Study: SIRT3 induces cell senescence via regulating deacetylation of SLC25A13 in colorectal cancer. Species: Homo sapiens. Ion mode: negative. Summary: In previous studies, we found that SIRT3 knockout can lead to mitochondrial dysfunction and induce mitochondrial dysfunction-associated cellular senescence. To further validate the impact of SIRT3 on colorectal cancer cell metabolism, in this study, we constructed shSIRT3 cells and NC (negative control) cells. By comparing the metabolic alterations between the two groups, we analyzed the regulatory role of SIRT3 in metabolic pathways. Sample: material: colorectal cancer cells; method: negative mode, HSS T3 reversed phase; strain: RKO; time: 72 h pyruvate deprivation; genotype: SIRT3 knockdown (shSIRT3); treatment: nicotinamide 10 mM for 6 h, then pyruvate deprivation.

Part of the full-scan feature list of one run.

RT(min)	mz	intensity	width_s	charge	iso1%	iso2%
5.45	650.0935	2.3e5	16	2	53	-
5.45	159.0281	2.2e5	251	-	-	-
5.47	122.0228	1.0e6	57	-	-	-
5.47	611.1943	6.6e5	16	1	21	-
5.47	611.1839	4.4e5	13	-	-	-
5.47	639.6017	4.1e5	12	2	100	-
5.47	970.6329	3.0e5	9	2	99	-
5.47	648.5893	2.6e5	15	-	-	-
5.47	754.0484	1.9e5	25	-	-	-
5.47	663.5579	1.8e5	13	-	-	-
5.47	636.1009	1.8e5	14	-	-	-
5.49	666.5609	3.0e5	19	-	-	-
5.49	288.0824	2.7e5	15	-	-	-
5.49	611.2090	2.6e5	15	-	-	-
5.49	321.0621	2.2e5	13	-	-	-
5.49	768.9828	2.0e5	6	-	-	-
5.50	322.0700	1.9e6	17	1	10	5
5.50	304.0595	1.5e6	13	1	11	-
5.50	354.0598	1.4e6	13	-	-	-
5.50	669.0569	7.8e5	18	1	39	26
5.50	649.0911	5.6e5	17	-	-	-
5.50	305.0852	4.8e5	12	-	-	-
5.50	917.7183	3.7e5	10	2	110	-
5.50	370.0546	3.3e5	16	-	-	-
5.50	336.0493	3.1e5	22	-	-	-
5.50	764.9864	2.9e5	22	1	39	84
5.50	290.0982	2.4e5	15	-	-	-
5.50	318.0928	1.9e5	16	-	-	-
5.50	627.1376	1.8e5	13	-	-	-
5.50	660.0582	1.8e5	18	-	-	-
5.50	943.6731	1.7e5	9	2	146	-
5.52	633.1241	2.1e6	23	1	29	11
5.52	637.5977	1.9e6	13	2	58	-
5.52	668.0631	7.5e5	18	-	-	-
5.52	917.2170	6.7e5	9	1	60	-
5.52	706.0639	5.7e5	17	1	40	18
5.52	662.0575	3.2e5	18	2	75	-
5.52	709.1171	3.1e5	18	-	-	-
5.52	635.5993	2.7e5	11	-	-	-
5.52	703.0376	2.4e5	25	-	-	-
5.52	152.7868	2.3e5	16	-	-	-
5.52	305.0436	2.1e5	26	-	-	-
5.54	664.5575	8.1e5	14	-	-	-
5.54	663.0639	5.1e5	15	-	-	-
5.54	696.0369	3.0e5	14	-	-	-
5.54	272.0878	2.3e5	12	-	-	-
5.54	636.6005	2.1e5	13	-	-	-
5.54	649.5931	1.9e5	11	-	-	-
5.54	693.0211	1.9e5	13	2	52	-
5.55	142.0491	8.2e5	9	-	-	-
5.55	665.5584	5.9e5	15	-	-	-
5.55	701.0379	3.5e5	19	-	-	-
5.55	945.1777	2.5e5	11	2	78	-
5.55	96.8363	2.2e5	28	-	-	-
5.57	687.0421	2.6e5	29	-	-	-
5.57	781.9883	2.0e5	25	-	-	-
5.60	101.0225	1.8e6	17	-	-	-
5.62	215.1273	1.7e5	150	-	-	-
5.65	160.8401	3.7e5	39	-	-	-
5.67	123.9445	7.7e5	146	-	-	-
5.67	262.1284	4.4e5	50	1	13	-
5.70	189.8564	7.3e5	62	-	-	-
5.70	162.8373	3.5e5	44	-	-	-
5.72	187.8593	1.1e6	63	-	-	-
5.77	178.9761	2.5e5	129	-	-	-
5.79	134.8928	2.4e5	147	-	-	-
5.81	134.0453	1.7e6	41	-	-	-
5.81	96.9677	1.6e6	42	-	-	-
5.81	103.9183	1.5e6	43	-	-	-
5.86	214.8785	1.7e6	107	-	-	-
5.86	195.8092	5.4e5	28	-	-	-
5.87	224.8255	2.0e5	58	-	-	-
5.89	197.8063	6.8e5	29	-	-	-
5.89	199.8034	4.2e5	26	-	-	-
5.91	222.8284	2.0e5	93	-	-	-
6.02	146.9215	2.2e5	153	-	-	-
6.06	101.0225	1.9e6	16	-	-	-
6.06	129.0174	9.7e5	290	-	-	-
6.13	101.0225	1.9e6	41	-	-	-
6.14	380.9997	2.6e5	17	-	-	-
6.14	284.0883	2.3e5	18	-	-	-
6.14	318.0595	1.9e5	16	-	-	-
6.16	345.0785	1.2e6	19	-	-	-
6.16	382.0076	1.1e6	19	1	15	8
6.16	372.0781	7.1e5	20	1	12	-
6.16	423.0107	2.3e5	14	-	-	-
6.18	99.9239	4.8e5	240	-	-	-
6.18	350.0704	3.2e5	20	-	-	-
6.18	283.0800	2.6e5	18	-	-	-
6.18	565.1737	2.6e5	12	-	-	-
6.18	380.0599	1.8e5	13	-	-	-
6.19	427.0048	6.1e5	16	1	23	-
6.21	103.9183	1.4e6	13	-	-	-
6.21	430.0132	3.0e5	18	-	-	-
6.23	150.0399	2.9e5	21	-	-	-
6.24	256.0927	2.8e5	15	-	-	-
6.33	96.9677	1.7e6	11	-	-	-
6.34	321.0479	9.6e5	75	1	12	-
6.36	209.9174	2.0e5	127	-	-	-
6.45	103.9183	1.5e6	5	1	4	-
6.45	399.1075	4.1e5	19	1	17	-
6.45	205.9343	3.9e5	152	-	-	-
6.46	96.9677	1.6e6	16	-	-	-
6.50	383.1128	1.5e6	18	1	17	5
6.53	513.0946	4.3e5	20	1	25	-
6.56	232.9298	5.0e5	239	-	-	-
6.58	115.9188	4.5e5	240	-	-	-
6.60	351.9307	3.2e5	29	-	-	-
6.60	320.8629	2.2e5	123	-	-	-
6.61	228.0692	4.2e5	28	-	-	-
6.61	387.9074	1.9e5	16	-	-	-
6.61	85.0276	1.8e5	152	-	-	-
6.63	229.9146	3.3e5	154	-	-	-
6.65	257.0767	3.1e5	28	-	-	-
6.65	388.9783	1.7e5	23	-	-	-
6.66	371.9882	8.7e5	28	1	13	-
6.66	353.9277	2.5e5	22	-	-	-
6.66	367.9937	1.8e5	28	-	-	-
6.68	103.9183	1.6e6	13	-	-	-
6.68	290.0619	7.7e5	31	1	12	-
6.68	187.9402	5.1e5	243	-	-	-
6.68	361.9596	3.4e5	24	-	-	-
6.70	96.9677	1.6e6	18	-	-	-
6.70	194.9227	5.1e5	239	-	-	-
6.70	263.0428	4.1e5	34	1	14	34
6.71	189.9299	4.3e5	238	-	-	-
6.76	103.9183	1.5e6	5	-	-	-
6.78	242.0657	7.5e5	28	1	12	-
6.80	229.9358	2.6e5	152	-	-	-
6.82	311.8506	2.2e5	110	-	-	-
6.90	92.9271	2.4e5	137	-	-	-
6.92	305.8593	2.9e5	145	-	-	-
6.93	324.8574	2.4e5	84	-	-	-
6.97	104.9261	4.2e5	136	-	-	-
6.98	362.8739	4.3e5	240	-	-	-
6.98	274.8577	2.7e5	164	-	-	-
6.98	214.8907	1.8e5	69	-	-	-
7.00	103.9183	1.7e6	14	-	-	-
7.02	232.8573	1.9e5	101	-	-	-
7.03	307.8546	2.0e6	147	-	-	-
7.03	252.9150	6.9e5	145	-	-	-
7.03	309.8550	6.2e5	114	-	-	-
7.03	324.8445	3.0e5	110	-	-	-
7.03	242.8862	2.3e5	104	-	-	-
7.05	348.8577	8.8e5	152	-	-	-
7.05	243.8980	8.0e5	99	-	-	-
7.05	349.8665	3.5e5	147	-	-	-
7.05	239.9020	2.3e5	100	-	-	-
7.07	179.9346	3.4e5	150	-	-	-
7.08	455.7848	1.7e5	61	-	-	-
7.14	207.9171	9.3e5	146	-	-	-
7.14	188.9315	4.7e5	238	-	-	-
7.14	823.1502	2.8e5	57	-	-	-
7.14	498.7821	2.4e5	79	-	-	-
7.14	321.8709	2.4e5	133	-	-	-
7.15	378.0961	2.0e6	26	1	17	-
7.15	241.8975	1.7e6	100	-	-	-
7.15	224.9199	5.8e5	133	-	-	-
7.17	103.9183	1.6e6	6	-	-	-
7.17	146.9367	1.6e6	238	1	3	10
7.17	411.0714	5.5e5	64	2	39	-
7.17	188.9112	4.6e5	150	-	-	-
7.17	245.8935	3.2e5	97	-	-	-
7.17	195.9046	1.8e5	95	-	-	-
7.20	336.8572	6.5e5	128	-	-	-
7.22	231.8935	6.2e5	148	-	-	-
7.22	208.9337	2.0e5	125	-	-	-
7.22	122.0310	1.8e5	248	-	-	-
7.24	338.8575	4.9e5	133	-	-	-
7.25	216.8753	5.8e5	105	-	-	-
7.25	310.8633	2.1e5	91	-	-	-
7.29	101.0225	1.9e6	18	-	-	-
7.29	224.9074	6.8e5	123	-	-	-
7.30	103.9183	1.6e6	8	-	-	-
7.30	87.9234	4.8e5	146	-	-	-
7.32	105.9340	3.8e5	152	-	-	-
7.32	308.8632	3.6e5	133	-	-	-
7.34	131.0331	9.2e5	146	1	7	-
7.34	90.9316	5.2e5	239	-	-	-
7.34	173.1166	1.7e5	152	-	-	-
7.39	171.9088	1.9e5	144	-	-	-
7.41	103.9183	1.7e6	12	-	-	-
7.41	89.9238	3.2e5	153	-	-	-
7.41	199.8852	1.7e5	59	-	-	-
7.42	260.9149	3.5e5	32	-	-	-
7.42	420.8395	2.7e5	32	-	-	-
7.42	232.9014	2.6e5	117	-	-	-
7.44	258.9147	1.2e6	26	-	-	-
7.44	132.8660	7.2e5	30	-	-	-
7.44	197.8882	5.1e5	57	-	-	-
7.44	102.9468	3.8e5	236	-	-	-
7.44	156.9736	3.2e5	30	-	-	-
7.44	303.9122	3.1e5	27	-	-	-
7.44	275.9050	2.5e5	28	-	-	-
7.44	416.8449	2.2e5	35	-	-	-
7.44	131.0695	2.0e5	150	-	-	-
7.44	289.8891	2.0e5	20	-	-	-
7.46	146.9641	1.8e6	22	-	-	-
7.46	129.9739	6.4e5	25	-	-	-
7.46	299.9178	5.9e5	33	1	14	-
